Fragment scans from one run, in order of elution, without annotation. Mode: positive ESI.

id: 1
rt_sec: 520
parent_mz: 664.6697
peak_mz: [59.0626, 278.2842, 279.2888, 280.2910, 606.6057, 606.6299, 608.3994, 628.6360, 629.5399, 646.6379, 647.5480, 647.6698, 664.6707]
I: [134, 46, 70, 27, 20, 28, 21, 23, 31, 361, 23, 16, 999]

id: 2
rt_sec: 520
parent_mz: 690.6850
peak_mz: [59.0627, 393.3361, 417.3269, 488.4286, 614.6042, 632.6379, 655.5752, 688.4659, 690.6860]
I: [115, 8, 6, 10, 6, 22, 7, 18, 999]

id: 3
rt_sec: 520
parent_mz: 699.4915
peak_mz: [147.1127, 207.0319, 221.0830, 229.1888, 243.2072, 244.2147, 295.0984, 331.1895, 369.3507, 370.1232, 370.3547, 429.2400, 579.5330, 601.5129, 601.5557, 617.5197, 639.1387, 639.1770, 646.5538, 663.6267, 664.5650, 664.5789, 681.6558, 697.2408, 699.4937]
I: [14, 13, 19, 16, 15, 15, 22, 23, 162, 17, 207, 14, 166, 285, 32, 12, 25, 20, 18, 31, 25, 18, 12, 12, 999]

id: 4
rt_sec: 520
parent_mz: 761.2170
peak_mz: [184.0730, 185.0766, 208.0333, 281.0522, 282.0523, 283.0537, 284.0569, 310.3035, 310.3248, 341.0311, 342.0183, 343.0196, 344.0243, 355.0722, 357.0717, 371.0754, 372.0467, 417.0226, 429.0836, 430.0649, 431.0981, 431.3350, 432.0985, 503.1161, 504.0953, 504.1174, 505.0828, 505.1133, 506.0853, 506.1176, 644.6005, 644.6432, 644.6706, 662.6805, 744.5529, 761.2220]
I: [284, 49, 17, 94, 56, 39, 34, 17, 12, 16, 29, 18, 32, 29, 25, 15, 24, 29, 18, 16, 41, 13, 26, 14, 13, 28, 13, 31, 30, 42, 35, 55, 13, 13, 17, 999]

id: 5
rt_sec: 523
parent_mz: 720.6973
peak_mz: [59.0624, 184.0748, 317.2098, 369.3461, 579.5349, 633.6495, 644.6149, 644.6459, 662.6435, 703.4860, 703.5739, 703.5983, 720.6990]
I: [93, 25, 14, 60, 217, 25, 10, 36, 19, 10, 18, 16, 999]

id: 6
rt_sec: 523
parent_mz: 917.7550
peak_mz: [59.0626, 184.0786, 195.0295, 253.0748, 723.4747, 723.5127, 723.5389, 750.4402, 750.4711, 751.5928, 773.5084, 822.4531, 822.4902, 832.5694, 835.6284, 835.6783, 840.5108, 840.5374, 852.5366, 857.5521, 857.6301, 857.6492, 859.6963, 864.5571, 900.7466, 914.7083, 914.8321, 917.7492]
I: [31, 22, 41, 8, 14, 23, 27, 18, 9, 9, 61, 55, 65, 24, 10, 65, 10, 15, 59, 25, 25, 15, 15, 39, 25, 15, 15, 999]

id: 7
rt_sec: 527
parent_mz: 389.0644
peak_mz: [116.9679, 195.0359, 371.0546, 389.0629]
I: [265, 999, 234, 77]

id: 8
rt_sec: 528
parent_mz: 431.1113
peak_mz: [116.9684, 195.0363, 237.0834, 431.1113]
I: [160, 644, 999, 86]

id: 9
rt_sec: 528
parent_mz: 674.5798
peak_mz: [95.0857, 253.2510, 262.2493, 264.2782, 288.2667, 325.2703, 336.3255, 369.3345, 575.5132, 614.1657, 614.1959, 614.2277, 656.6279, 656.6864, 657.4805, 672.4545, 674.5848]
I: [7, 12, 19, 6, 32, 7, 7, 7, 69, 28, 57, 28, 135, 29, 49, 10, 999]

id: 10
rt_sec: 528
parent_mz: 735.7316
peak_mz: [184.0741, 250.2511, 264.2690, 282.2833, 369.3534, 600.6034, 617.4987, 618.6150, 636.5226, 636.5971, 636.6273, 735.7238]
I: [86, 65, 234, 50, 51, 113, 120, 999, 85, 57, 160, 385]

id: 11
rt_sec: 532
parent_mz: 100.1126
peak_mz: [55.0572, 83.0874, 100.1143]
I: [999, 746, 597]

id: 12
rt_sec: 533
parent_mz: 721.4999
peak_mz: [59.0627, 142.9502, 184.0789, 335.2256, 336.2406, 369.3498, 370.3568, 451.2208, 580.5391, 604.5935, 622.6194, 622.6395, 663.4786, 704.5646, 704.5897]
I: [228, 42, 41, 94, 45, 769, 999, 420, 284, 43, 99, 52, 54, 167, 135]

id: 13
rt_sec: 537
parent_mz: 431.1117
peak_mz: [116.9680, 195.0354, 237.0829, 431.1120]
I: [166, 687, 999, 119]

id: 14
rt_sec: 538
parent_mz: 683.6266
peak_mz: [59.0628, 219.2106, 243.2100, 265.2605, 367.3208, 368.3431, 368.3706, 383.2974, 383.3208, 383.4061, 384.3132, 384.3359, 384.3512, 385.3471, 386.3488, 409.3294, 409.3451, 410.3370, 427.3437, 438.3397, 438.3654, 497.2570, 523.4871, 524.4583, 524.4806, 577.5092, 577.5337, 578.4931, 578.5203, 579.5155, 648.6326, 663.5250, 665.6199, 665.6478, 665.6683, 666.2845]
I: [58, 45, 107, 173, 95, 131, 58, 52, 321, 59, 373, 72, 60, 742, 913, 388, 154, 860, 47, 48, 127, 51, 156, 170, 78, 109, 55, 132, 999, 101, 271, 78, 59, 137, 59, 78]

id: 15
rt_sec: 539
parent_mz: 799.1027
peak_mz: [217.0184, 411.0466, 587.0596, 605.0733, 799.1069]
I: [636, 999, 68, 350, 164]

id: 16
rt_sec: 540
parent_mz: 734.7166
peak_mz: [59.0634, 184.0729, 268.2982, 356.9832, 435.3471, 435.3724, 437.3647, 463.3762, 463.3942, 489.4023, 491.4164, 517.4327, 547.4670, 551.4898, 573.4774, 573.4946, 601.5212, 616.1788, 617.6534, 634.6595, 635.6508, 658.6470, 674.6205, 699.5844, 699.6284, 717.5973, 717.6230, 734.7181]
I: [113, 161, 65, 32, 432, 35, 442, 191, 71, 129, 42, 47, 60, 32, 40, 160, 578, 34, 68, 113, 731, 106, 36, 82, 53, 64, 69, 999]

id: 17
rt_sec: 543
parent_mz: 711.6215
peak_mz: [59.0640, 342.2107, 383.3297, 410.3468, 438.3473, 551.4784, 552.4899, 552.5195, 614.4933, 650.6297, 653.6788, 693.6515, 711.6203]
I: [357, 69, 73, 25, 52, 87, 175, 29, 31, 127, 127, 98, 999]

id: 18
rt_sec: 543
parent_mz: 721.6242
peak_mz: [59.0626, 184.0728, 257.2293, 266.2753, 368.3943, 369.3494, 370.3590, 381.3142, 382.3099, 397.2683, 451.2209, 580.5159, 580.5375, 616.6371, 622.6497, 634.6493, 686.5591, 704.6245, 721.6183]
I: [153, 51, 42, 59, 54, 286, 554, 109, 54, 88, 248, 52, 88, 260, 77, 999, 98, 41, 729]

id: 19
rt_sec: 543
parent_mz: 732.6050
peak_mz: [79.0529, 120.9962, 184.0730, 184.0931, 193.0123, 339.2825, 373.2845, 425.3274, 459.3575, 461.3548, 461.3736, 549.4742, 549.4993, 551.5198, 672.6049, 672.6334, 674.6479, 697.6232, 715.5684, 715.5981, 715.6401, 730.2038, 732.6145]
I: [20, 29, 320, 39, 18, 24, 34, 27, 76, 14, 47, 126, 225, 21, 51, 34, 69, 70, 118, 47, 24, 48, 999]

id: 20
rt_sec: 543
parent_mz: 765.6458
peak_mz: [59.0632, 100.1152, 184.0740, 278.2832, 282.2836, 369.3346, 370.3482, 377.3242, 468.3830, 579.5262, 579.5545, 580.5419, 593.5526, 618.6478, 647.6473, 647.6937, 648.6171, 648.6506, 648.6737, 665.6788, 666.6585, 666.6779]
I: [105, 42, 85, 175, 82, 141, 121, 41, 45, 210, 67, 999, 68, 69, 195, 53, 53, 313, 44, 144, 198, 214]

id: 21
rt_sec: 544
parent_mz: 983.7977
peak_mz: [385.3435, 416.3681, 417.3678, 427.3621, 429.3637, 445.3671, 485.4137, 503.4204, 789.6002, 983.7922]
I: [59, 41, 50, 41, 73, 999, 49, 103, 118, 911]

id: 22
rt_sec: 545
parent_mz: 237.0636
peak_mz: [88.9373, 114.9525, 116.9684, 134.9780, 195.0362]
I: [52, 46, 999, 88, 779]

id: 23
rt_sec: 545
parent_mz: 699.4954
peak_mz: [71.0853, 105.0008, 237.0913, 369.3546, 370.3637, 371.3576, 375.2931, 429.3046, 447.2982, 579.5323, 601.5182, 639.1458, 639.1727, 654.6639, 657.1760, 682.5485, 682.5883, 686.6244, 686.6465, 699.4876]
I: [11, 23, 12, 32, 59, 50, 14, 83, 15, 210, 245, 21, 18, 17, 24, 12, 10, 12, 34, 999]

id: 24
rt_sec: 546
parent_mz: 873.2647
peak_mz: [59.0622, 184.0750, 195.0359, 577.5071, 786.6164, 815.7051, 815.7409, 856.6764, 873.2613]
I: [58, 16, 157, 12, 16, 15, 14, 10, 999]

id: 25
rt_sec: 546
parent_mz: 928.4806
peak_mz: [59.0638, 184.0780, 551.4698, 577.5125, 577.5276, 603.5308, 627.4792, 629.4924, 655.4921, 734.5536, 817.4751, 843.3812, 843.4078, 843.4245, 843.4589, 845.5836, 847.5978, 868.6083, 868.6679, 869.6556, 869.6894, 870.4302, 870.4603, 884.5988, 893.6360, 901.4286, 901.4727, 901.5363, 911.5373, 911.7473, 928.4802]
I: [24, 5, 5, 6, 6, 10, 13, 7, 20, 8, 8, 7, 23, 5, 12, 7, 5, 8, 7, 19, 5, 52, 20, 10, 12, 25, 113, 16, 7, 25, 999]

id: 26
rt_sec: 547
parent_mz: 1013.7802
peak_mz: [828.6959, 978.7515, 996.7607]
I: [468, 999, 71]

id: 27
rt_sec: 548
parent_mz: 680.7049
peak_mz: [59.0634, 299.1606, 367.3371, 369.3508, 495.2663, 551.3254, 564.4425, 607.3890, 619.5005, 620.5116, 621.0477, 621.5161, 638.5060, 638.5278, 645.5620, 648.4639, 662.6642, 663.4471, 680.7057]
I: [68, 46, 74, 438, 206, 210, 71, 220, 46, 570, 56, 50, 47, 120, 133, 46, 76, 999, 427]

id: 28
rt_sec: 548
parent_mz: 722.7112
peak_mz: [59.0626, 278.2844, 369.3534, 370.3469, 423.3408, 423.3716, 425.3779, 437.3596, 451.2159, 452.2236, 463.3677, 575.5124, 605.6326, 607.5677, 622.6664, 623.6321, 623.6517, 623.6752, 628.6451, 635.6163, 635.6744, 646.6531, 664.6664, 704.6909, 705.4962, 705.5770, 722.7101]
I: [125, 8, 34, 8, 5, 8, 5, 6, 5, 9, 5, 6, 11, 23, 6, 9, 17, 7, 6, 6, 11, 44, 21, 6, 23, 11, 999]

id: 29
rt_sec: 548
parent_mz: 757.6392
peak_mz: [59.0629, 135.1205, 146.9928, 184.0744, 195.0306, 203.1781, 217.0203, 459.3753, 483.3375, 484.3309, 484.3641, 552.4966, 563.4360, 576.5057, 576.5226, 579.5331, 619.4873, 675.6431, 675.6864, 722.5756, 740.5872, 757.6428]
I: [50, 6, 8, 106, 10, 7, 19, 18, 15, 8, 6, 12, 8, 39, 12, 12, 21, 123, 18, 14, 35, 999]

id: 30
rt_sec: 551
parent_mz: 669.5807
peak_mz: [59.0626, 195.0352, 217.0128, 237.0823, 266.2732, 279.0846, 301.1796, 301.2020, 312.3038, 367.3424, 369.3415, 369.3692, 370.3401, 370.3637, 443.7982, 475.2285, 475.3192, 475.3746, 475.4020, 475.5008, 483.3436, 507.4636, 510.4011, 565.9883, 609.2901, 609.3334, 609.7535, 624.6429, 633.6533, 634.5589, 634.5849, 651.6766, 652.4417, 652.5903, 652.6292, 669.5907]
I: [89, 58, 15, 15, 11, 10, 123, 11, 11, 18, 66, 12, 14, 13, 10, 22, 19, 16, 19, 11, 11, 14, 22, 15, 15, 18, 12, 37, 16, 41, 39, 108, 35, 19, 22, 999]

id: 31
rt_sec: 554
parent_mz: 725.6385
peak_mz: [59.0627, 195.0363, 370.3467, 408.3707, 531.2781, 542.4913, 666.4830, 690.4975, 708.6473, 723.3545, 725.6396]
I: [142, 13, 6, 7, 7, 27, 24, 6, 26, 6, 999]

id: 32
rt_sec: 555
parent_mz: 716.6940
peak_mz: [59.0626, 360.3548, 640.6249, 716.6883]
I: [268, 33, 66, 999]

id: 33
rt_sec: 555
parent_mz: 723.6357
peak_mz: [59.0617, 139.1209, 328.2931, 335.2065, 367.3283, 369.3635, 370.3497, 370.3640, 383.3583, 449.3478, 467.4147, 521.4578, 536.4648, 563.5005, 564.5123, 608.5647, 636.6561, 663.4531, 681.6468, 688.6694, 706.4672, 706.5052, 723.6333]
I: [124, 6, 9, 13, 7, 33, 8, 17, 7, 7, 11, 28, 12, 12, 17, 47, 13, 67, 32, 9, 7, 86, 999]

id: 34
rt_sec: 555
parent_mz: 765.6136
peak_mz: [580.5403, 666.6819, 680.6149, 683.6282, 703.6076]
I: [99, 66, 999, 52, 167]

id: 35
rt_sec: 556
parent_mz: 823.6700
peak_mz: [59.0642, 184.0754, 299.1193, 335.1818, 494.3831, 519.4957, 549.4610, 563.3915, 564.4720, 640.5981, 680.6147, 681.6284, 741.5740, 761.5779, 762.6010, 763.5422, 763.5768, 763.6118, 764.5828, 764.6145, 765.6049, 805.7492, 806.6812, 806.7106, 823.6689]
I: [22, 7, 6, 15, 6, 6, 6, 8, 6, 21, 140, 12, 10, 16, 11, 14, 33, 112, 27, 18, 8, 8, 17, 12, 999]

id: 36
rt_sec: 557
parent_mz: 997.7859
peak_mz: [429.3715, 430.3830, 445.3671, 488.4200, 488.4438, 504.4231, 937.5389, 937.5746, 937.6033, 997.7817]
I: [520, 161, 240, 38, 36, 37, 23, 52, 27, 999]

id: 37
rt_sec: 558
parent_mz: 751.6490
peak_mz: [59.0632, 239.1125, 257.1050, 257.1203, 299.1712, 521.4327, 565.4678, 577.4657, 634.6536, 710.4150, 733.4988, 751.6500]
I: [68, 21, 7, 29, 8, 41, 22, 164, 11, 73, 86, 999]

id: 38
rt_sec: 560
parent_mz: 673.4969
peak_mz: [358.3394, 371.3555, 638.6203]
I: [145, 45, 999]

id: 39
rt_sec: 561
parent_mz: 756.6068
peak_mz: [184.0730, 337.2430, 355.2516, 397.2972, 416.3063, 696.5853, 756.6047]
I: [22, 220, 38, 30, 18, 367, 999]

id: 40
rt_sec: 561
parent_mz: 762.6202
peak_mz: [463.3761, 465.3922, 491.4089, 519.4402, 545.4554, 547.4733, 573.4855, 601.5206, 680.6214, 702.6058, 745.6348]
I: [117, 236, 136, 52, 54, 75, 84, 103, 999, 42, 43]

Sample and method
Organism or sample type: Homo sapiens
Sample: time: about 3 weeks, before tenth ECT; treatment: electroconvulsive therapy; method: QTOF positive mode; clinical group: treatment-resistant depression; material: blood plasma
Study: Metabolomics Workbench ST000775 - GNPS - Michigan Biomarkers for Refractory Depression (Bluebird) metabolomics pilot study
